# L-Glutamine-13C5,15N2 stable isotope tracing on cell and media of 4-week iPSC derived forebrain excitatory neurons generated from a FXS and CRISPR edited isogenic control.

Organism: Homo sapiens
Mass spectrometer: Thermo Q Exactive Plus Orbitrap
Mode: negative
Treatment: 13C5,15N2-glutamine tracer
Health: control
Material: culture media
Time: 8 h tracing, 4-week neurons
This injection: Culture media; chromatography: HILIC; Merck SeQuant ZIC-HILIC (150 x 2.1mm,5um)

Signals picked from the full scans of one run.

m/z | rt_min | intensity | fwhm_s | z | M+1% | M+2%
246.044 | 6.54 | 8.7e4 | 13 | - | - | -
308.013 | 6.57 | 1.2e5 | 26 | - | - | -
119.072 | 6.61 | 3.8e5 | 19 | - | - | -
294.179 | 6.61 | 1.1e5 | 105 | - | - | -
120.069 | 6.61 | 1.0e5 | 19 | - | - | -
123.044 | 6.61 | 9.0e4 | 111 | - | - | -
190.035 | 6.61 | 8.3e4 | 39 | - | - | -
242.041 | 6.64 | 3.1e5 | 22 | 1 | 12 | -
105.018 | 6.64 | 3.0e5 | 25 | - | - | -
391.155 | 6.64 | 2.2e5 | 16 | 1 | 20 | -
151.060 | 6.64 | 1.3e5 | 19 | - | - | -
354.083 | 6.64 | 1.2e5 | 16 | - | - | -
218.022 | 6.64 | 1.1e5 | 22 | - | - | -
115.052 | 6.64 | 1.0e5 | 20 | - | - | -
265.044 | 6.66 | 2.2e5 | 15 | - | - | -
283.069 | 6.66 | 2.1e5 | 19 | 1 | 5 | -
265.148 | 6.66 | 1.7e5 | 80 | - | - | -
163.039 | 6.66 | 1.6e5 | 19 | - | - | -
119.049 | 6.66 | 1.0e5 | 16 | - | - | -
150.055 | 6.66 | 9.0e4 | 33 | - | - | -
405.105 | 6.67 | 3.2e5 | 15 | 1 | 20 | -
389.143 | 6.67 | 1.8e5 | 13 | 1 | 9 | -
586.181 | 6.67 | 9.1e4 | 10 | 1 | 27 | -
186.086 | 6.69 | 8.0e5 | 16 | - | - | -
399.097 | 6.69 | 2.0e5 | 13 | 1 | 24 | -
135.044 | 6.71 | 7.0e5 | 45 | - | - | -
149.044 | 6.71 | 5.7e5 | 26 | - | - | -
232.925 | 6.71 | 2.3e5 | 62 | - | - | -
221.154 | 6.71 | 1.4e5 | 68 | 1 | 19 | -
421.079 | 6.71 | 1.1e5 | 16 | - | - | -
427.087 | 6.71 | 1.0e5 | 17 | - | - | -
118.050 | 6.71 | 1.0e5 | 81 | - | - | -
134.060 | 6.71 | 1.0e5 | 19 | - | - | -
225.089 | 6.73 | 2.4e5 | 5 | - | - | -
228.089 | 6.73 | 2.3e5 | 4 | - | - | -
135.067 | 6.73 | 2.0e5 | 14 | - | - | -
174.078 | 6.73 | 1.9e5 | 17 | - | - | -
243.100 | 6.73 | 1.5e5 | 6 | - | - | -
142.040 | 6.73 | 1.5e5 | 36 | - | - | -
118.004 | 6.73 | 1.4e5 | 6 | - | - | -
